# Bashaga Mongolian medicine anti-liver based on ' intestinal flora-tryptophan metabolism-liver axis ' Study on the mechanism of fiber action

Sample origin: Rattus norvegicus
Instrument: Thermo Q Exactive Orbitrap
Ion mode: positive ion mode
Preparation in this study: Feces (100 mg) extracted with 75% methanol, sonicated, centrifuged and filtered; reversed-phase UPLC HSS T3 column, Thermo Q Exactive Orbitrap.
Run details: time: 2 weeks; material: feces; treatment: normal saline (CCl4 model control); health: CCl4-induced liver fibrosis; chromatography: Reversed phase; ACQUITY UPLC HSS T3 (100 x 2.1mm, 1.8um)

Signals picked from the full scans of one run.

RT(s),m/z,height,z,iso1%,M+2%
4,176.960,1.1e6,-,-,-
4,131.930,9.9e5,-,-,-
4,149.941,8.8e5,-,-,-
4,154.967,7.8e5,-,-,-
4,241.884,6.6e5,-,-,-
4,119.951,2.7e5,-,-,-
11,427.357,1.2e5,-,-,-
32,139.963,1.8e6,-,-,-
32,111.969,8.5e5,-,-,-
32,131.930,7.8e5,-,-,-
41,139.963,1.6e6,-,-,-
43,140.951,6.6e5,-,-,-
46,113.960,1.0e5,-,-,-
48,143.959,1.1e6,-,-,-
48,155.975,1.0e6,1,4,-
50,139.963,1.8e6,-,-,-
50,126.972,7.4e5,-,-,-
50,178.991,4.5e5,-,-,-
58,221.931,9.9e5,-,-,-
58,244.947,6.7e5,-,-,-
58,145.010,5.4e5,-,-,-
58,160.181,4.2e5,-,-,-
58,147.162,4.0e5,-,-,-
58,227.944,3.1e5,-,-,-
60,258.990,1.3e6,-,-,-
60,235.974,1.1e6,-,-,-
60,214.005,1.0e6,-,-,-
60,230.890,7.7e5,-,-,-
60,129.979,7.6e5,-,-,-
60,318.909,6.8e5,-,-,-
60,249.926,5.4e5,-,-,-
60,151.029,5.1e5,-,-,-
60,251.951,5.0e5,-,-,-
60,214.912,4.6e5,-,-,-
60,149.953,4.4e5,-,-,-
60,204.928,3.1e5,-,-,-
63,142.035,1.9e6,-,-,-
63,302.936,1.9e6,-,-,-
63,240.953,1.7e6,-,-,-
63,248.901,1.5e6,-,-,-
63,263.010,1.4e6,-,-,-
63,167.013,1.4e6,-,-,-
63,258.964,1.4e6,-,-,-
63,348.942,1.3e6,1,36,-
63,245.995,1.3e6,-,-,-
63,468.914,1.3e6,-,-,-
63,120.981,1.3e6,-,-,-
63,284.926,1.3e6,-,-,-
63,372.944,1.3e6,-,-,-
63,149.030,1.1e6,-,-,-
63,174.025,1.1e6,-,-,-
63,269.949,1.0e6,-,-,-
63,270.945,1.0e6,-,-,-
63,417.917,9.9e5,-,-,-
63,260.010,8.9e5,-,-,-
63,238.155,8.9e5,-,-,-
63,184.960,8.8e5,-,-,-
63,382.928,8.6e5,-,-,-
63,304.934,8.5e5,-,-,-
63,220.944,8.5e5,-,-,-
63,162.994,8.0e5,-,-,-
63,183.963,7.9e5,-,-,-
63,312.920,7.8e5,-,-,-
63,162.007,7.7e5,-,-,-
63,259.975,7.6e5,-,-,-
63,469.915,7.5e5,-,-,-
63,246.979,7.3e5,-,-,-
63,204.968,7.3e5,-,-,-
63,242.951,7.3e5,-,-,-
63,374.941,7.2e5,-,-,-
63,346.908,6.4e5,-,-,-
63,108.962,6.1e5,-,-,-
63,484.892,6.0e5,-,-,-
63,144.992,5.2e5,-,-,-
63,260.961,5.0e5,-,-,-
63,272.903,4.5e5,-,-,-
63,170.041,4.3e5,-,-,-
63,442.917,2.6e5,-,-,-
63,515.323,2.0e5,-,-,-
63,500.866,2.0e5,-,-,-
63,334.886,1.9e5,-,-,-
63,233.941,1.8e5,-,-,-
65,131.129,1.9e6,-,-,-
65,161.129,7.1e5,-,-,-
65,109.077,5.2e5,-,-,-
65,160.046,4.9e5,-,-,-
65,128.012,4.9e5,-,-,-
65,230.928,4.8e5,-,-,-
65,271.917,4.3e5,-,-,-
65,300.898,4.3e5,-,-,-
65,317.901,3.6e5,-,-,-
65,146.997,3.3e5,-,-,-
65,151.950,3.2e5,-,-,-
65,116.986,3.1e5,-,-,-
65,266.911,2.2e5,-,-,-
65,219.898,9.2e4,-,-,-
67,158.165,1.2e6,-,-,-
67,174.160,8.4e5,-,-,-
67,215.088,7.1e5,-,-,-
67,245.234,5.1e5,-,-,-
67,324.213,4.0e5,-,-,-
67,129.103,3.5e5,-,-,-
67,308.218,2.7e5,-,-,-
67,157.134,1.7e5,-,-,-
69,227.116,1.1e6,-,-,-
69,317.115,8.0e5,-,-,-
69,239.150,6.2e5,-,-,-
69,272.944,5.8e5,-,-,-
69,237.906,5.1e5,-,-,-
69,290.915,3.6e5,-,-,-
71,156.150,1.2e6,-,-,-
71,139.915,1.2e6,-,-,-
71,255.182,4.7e5,-,-,-
71,351.176,1.7e5,-,-,-
73,309.166,2.0e6,-,-,-
73,182.093,9.8e5,-,-,-
73,110.072,4.7e5,-,-,-
75,273.145,1.7e6,-,-,-
75,392.167,1.5e6,-,-,-
75,291.155,1.3e6,-,-,-
75,262.049,1.0e6,-,-,-
75,112.896,9.6e5,-,-,-
75,106.050,9.0e5,-,-,-
75,337.172,6.6e5,-,-,-
75,244.129,4.7e5,-,-,-
75,205.086,2.5e5,-,-,-
75,288.119,2.4e5,-,-,-
75,318.130,2.4e5,-,-,-
77,149.941,1.9e6,-,-,-
77,189.135,1.9e6,-,-,-
77,187.144,1.8e6,-,-,-
77,147.077,1.5e6,-,-,-
77,162.076,1.4e6,-,-,-
77,262.140,1.4e6,-,-,-
77,205.068,1.3e6,-,-,-
77,219.134,1.2e6,-,-,-
77,265.023,1.1e6,-,-,-
77,175.144,1.0e6,-,-,-
77,210.088,9.4e5,-,-,-
77,252.134,9.2e5,-,-,-
77,293.171,9.0e5,-,-,-
77,304.151,8.3e5,-,-,-
77,266.160,8.3e5,-,-,-
77,255.145,8.1e5,-,-,-
77,230.187,8.0e5,-,-,-
77,172.957,7.6e5,-,-,-
77,133.927,7.5e5,-,-,-
77,151.938,6.9e5,-,-,-
77,286.176,6.7e5,-,-,-
77,416.203,6.3e5,-,-,-
77,344.182,6.0e5,-,-,-
77,302.135,5.4e5,-,-,-
77,400.208,5.3e5,-,-,-
77,314.171,4.8e5,-,-,-
77,272.124,4.8e5,-,-,-
77,290.208,4.2e5,-,-,-
77,249.145,4.2e5,-,-,-
77,216.063,3.8e5,-,-,-
77,139.531,3.8e5,-,-,-
77,272.197,3.8e5,-,-,-
77,116.035,3.7e5,-,-,-
77,280.130,3.6e5,-,-,-
77,365.182,3.5e5,-,-,-
77,242.186,3.5e5,-,-,-
77,268.166,3.0e5,-,-,-
77,130.098,2.6e5,-,-,-
77,199.108,2.6e5,-,-,-
77,246.157,2.6e5,-,-,-
77,263.087,2.3e5,-,-,-
77,335.156,1.8e5,-,-,-
77,178.050,1.3e5,-,-,-
79,200.176,2.0e6,-,-,-
79,258.110,1.9e6,-,-,-
79,132.066,1.9e6,-,-,-
79,273.120,1.9e6,-,-,-
79,294.003,1.9e6,-,-,-
79,272.964,1.8e6,-,-,-
79,328.187,1.8e6,-,-,-
79,198.085,1.7e6,-,-,-
79,152.071,1.7e6,-,-,-
79,453.027,1.7e6,-,-,-
79,180.087,1.7e6,-,-,-
79,234.990,1.6e6,-,-,-
79,169.097,1.5e6,-,-,-
79,275.160,1.2e6,-,-,-
79,237.957,1.1e6,-,-,-
79,224.113,1.1e6,-,-,-
79,200.044,1.0e6,-,-,-
79,208.031,1.0e6,-,-,-
79,249.037,9.9e5,-,-,-
79,113.071,9.8e5,-,-,-
79,233.982,9.8e5,-,-,-
79,194.103,9.0e5,-,-,-
79,206.139,9.0e5,-,-,-
79,192.056,8.7e5,-,-,-
79,199.025,8.6e5,-,-,-
79,192.123,8.3e5,-,-,-
79,382.043,8.2e5,-,-,-
79,305.125,8.0e5,-,-,-
79,333.166,7.6e5,-,-,-
79,303.155,7.3e5,-,-,-
79,252.956,6.7e5,-,-,-
79,134.060,6.5e5,-,-,-
79,229.155,6.0e5,-,-,-
79,215.972,6.0e5,-,-,-
79,285.145,5.8e5,-,-,-
79,259.165,5.8e5,-,-,-
79,315.155,5.8e5,-,-,-
79,204.098,5.7e5,-,-,-
79,358.197,5.7e5,-,-,-
79,245.077,5.7e5,-,-,-
79,279.000,5.2e5,-,-,-
79,217.155,5.2e5,-,-,-
79,143.019,5.1e5,-,-,-
79,321.177,5.0e5,-,-,-
79,196.108,4.8e5,-,-,-
79,286.140,4.7e5,-,-,-
79,289.187,4.6e5,-,-,-
79,247.165,4.6e5,-,-,-
79,275.993,4.5e5,-,-,-
79,326.145,4.4e5,-,-,-
79,261.145,4.4e5,-,-,-
79,220.974,4.1e5,-,-,-
79,230.077,4.1e5,-,-,-
79,276.192,4.0e5,-,-,-
79,183.050,3.9e5,-,-,-
79,212.176,3.8e5,-,-,-
79,250.093,3.8e5,-,-,-
79,262.985,3.8e5,-,-,-
79,253.001,3.7e5,-,-,-
79,333.177,3.7e5,-,-,-
79,448.193,3.6e5,-,-,-
79,263.160,3.4e5,-,-,-
79,272.135,3.4e5,-,-,-
79,131.034,3.3e5,-,-,-
79,259.129,3.2e5,-,-,-
79,218.187,3.1e5,-,-,-
79,234.109,3.1e5,-,-,-
79,224.140,3.1e5,-,-,-
79,296.134,3.0e5,-,-,-
79,383.124,2.8e5,-,-,-
79,229.988,2.7e5,-,-,-
79,126.092,2.7e5,-,-,-
79,120.102,2.6e5,-,-,-
79,218.150,2.5e5,-,-,-
79,346.090,1.9e5,-,-,-
81,186.969,1.8e6,-,-,-
81,260.053,1.8e6,-,-,-
81,134.081,1.6e6,-,-,-
81,240.956,1.5e6,-,-,-
81,208.118,1.3e6,-,-,-
81,146.081,1.1e6,-,-,-
81,132.959,1.1e6,-,-,-
81,219.035,9.2e5,-,-,-
81,330.119,8.9e5,-,-,-
81,218.103,8.7e5,-,-,-
81,298.097,8.4e5,-,-,-
81,233.150,8.2e5,-,-,-
81,385.043,8.0e5,-,-,-
81,202.071,7.5e5,-,-,-
81,325.022,7.1e5,-,-,-
81,171.113,6.8e5,-,-,-
81,153.102,6.8e5,-,-,-
81,335.095,6.7e5,-,-,-
81,252.108,6.5e5,-,-,-
81,236.113,6.4e5,-,-,-
81,144.959,6.4e5,-,-,-
81,307.150,6.3e5,-,-,-
81,220.082,6.3e5,-,-,-
81,355.033,6.3e5,-,-,-
81,316.103,5.8e5,-,-,-
81,282.119,5.6e5,-,-,-
81,158.081,5.3e5,-,-,-
81,234.098,5.2e5,-,-,-
81,290.087,5.0e5,-,-,-
81,308.134,4.9e5,-,-,-
81,213.124,4.3e5,-,-,-
81,275.135,4.1e5,-,-,-
81,314.135,4.1e5,-,-,-
81,177.087,3.6e5,-,-,-
81,114.055,3.5e5,-,-,-
81,210.097,3.3e5,-,-,-
81,256.129,3.1e5,-,-,-
81,197.961,2.9e5,-,-,-
81,276.017,2.8e5,-,-,-
81,308.098,2.7e5,-,-,-
81,323.145,2.3e5,-,-,-
83,176.128,1.7e6,-,-,-
83,173.042,1.6e6,-,-,-
83,244.079,1.5e6,-,-,-
83,265.001,1.5e6,-,-,-
83,263.993,1.3e6,-,-,-
83,238.155,9.8e5,-,-,-
83,204.980,7.7e5,-,-,-
83,291.137,7.0e5,-,-,-
83,185.165,7.0e5,-,-,-
83,193.025,6.4e5,-,-,-
83,243.145,5.4e5,-,-,-
83,115.039,5.1e5,-,-,-
83,216.123,4.6e5,-,-,-
83,220.118,4.4e5,-,-,-
86,289.057,1.9e6,-,-,-
86,274.052,1.6e6,-,-,-
86,266.124,1.4e6,-,-,-
86,266.065,1.3e6,-,-,-
86,164.985,1.1e6,-,-,-
86,206.995,1.0e6,-,-,-
86,265.046,8.3e5,-,-,-
86,117.103,7.9e5,-,-,-
86,292.103,7.7e5,-,-,-
86,490.177,7.0e5,-,-,-
86,248.113,6.5e5,-,-,-
86,402.162,6.2e5,-,-,-
86,277.140,5.8e5,-,-,-
86,192.087,5.2e5,-,-,-
86,307.011,4.8e5,-,-,-
86,281.071,4.1e5,-,-,-
86,325.161,4.0e5,-,-,-
86,273.082,3.9e5,-,-,-
86,234.134,3.6e5,-,-,-
86,432.172,3.5e5,-,-,-
86,189.087,3.4e5,-,-,-
86,274.213,2.7e5,-,-,-
86,191.103,2.1e5,-,-,-
88,163.060,2.0e6,-,-,-
88,144.066,2.0e6,-,-,-
88,337.022,1.7e6,-,-,-
88,396.035,1.5e6,-,-,-
88,277.001,1.5e6,-,-,-
88,168.066,1.5e6,-,-,-
88,280.052,1.4e6,-,-,-
88,303.166,1.3e6,-,-,-
88,342.140,1.2e6,-,-,-
88,274.092,1.1e6,-,-,-
88,126.055,1.0e6,-,-,-
88,310.114,9.9e5,-,-,-
88,157.061,8.0e5,-,-,-
88,198.969,7.2e5,-,-,-
88,232.975,6.9e5,-,-,-
88,487.166,6.4e5,-,-,-
88,203.103,6.3e5,-,-,-
88,355.078,6.2e5,-,-,-
88,441.053,5.9e5,-,-,-
88,262.104,5.6e5,-,-,-
88,113.000,5.5e5,-,-,-
88,109.029,5.3e5,-,-,-
88,374.156,5.3e5,-,-,-
88,216.980,5.2e5,-,-,-
88,295.103,5.1e5,-,-,-
88,221.113,5.1e5,-,-,-
88,289.092,5.1e5,-,-,-
88,127.051,5.1e5,-,-,-
88,367.033,5.0e5,-,-,-
88,258.077,5.0e5,-,-,-
88,235.093,4.7e5,-,-,-
88,317.146,4.6e5,-,-,-
88,215.996,4.5e5,-,-,-
88,258.006,4.4e5,-,-,-
88,460.039,4.4e5,-,-,-
88,324.129,4.2e5,-,-,-
88,337.160,4.1e5,-,-,-
88,300.129,4.0e5,-,-,-
88,242.114,3.9e5,-,-,-
88,161.092,3.6e5,-,-,-
88,226.082,3.4e5,-,-,-
88,248.990,3.4e5,-,-,-
88,264.108,3.3e5,-,-,-
90,276.119,1.8e6,-,-,-
90,259.140,9.7e5,-,-,-
90,188.092,8.6e5,-,-,-
90,205.082,7.9e5,-,-,-
90,239.081,6.3e5,-,-,-
90,100.076,5.1e5,-,-,-
90,244.166,4.9e5,-,-,-
90,104.071,4.0e5,-,-,-
90,185.092,3.9e5,-,-,-
90,254.114,3.3e5,-,-,-
90,276.156,2.8e5,-,-,-
90,284.124,2.7e5,-,-,-
90,248.124,2.6e5,-,-,-
90,291.119,2.2e5,-,-,-
90,299.135,2.1e5,-,-,-
92,189.124,1.9e6,-,-,-
92,175.108,1.8e6,-,-,-
92,247.140,1.8e6,-,-,-
92,190.108,1.7e6,-,-,-
92,140.071,1.5e6,-,-,-
92,303.119,1.5e6,-,-,-
92,246.109,1.4e6,-,-,-
92,114.067,1.3e6,-,-,-
92,231.171,1.2e6,-,-,-
92,301.151,1.1e6,-,-,-
92,149.131,1.1e6,-,-,-
92,131.118,1.1e6,-,-,-
92,154.050,1.1e6,-,-,-
92,229.130,1.0e6,-,-,-
92,227.114,1.0e6,-,-,-
92,233.113,8.6e5,-,-,-
92,320.145,7.8e5,-,-,-
92,198.088,7.8e5,-,-,-
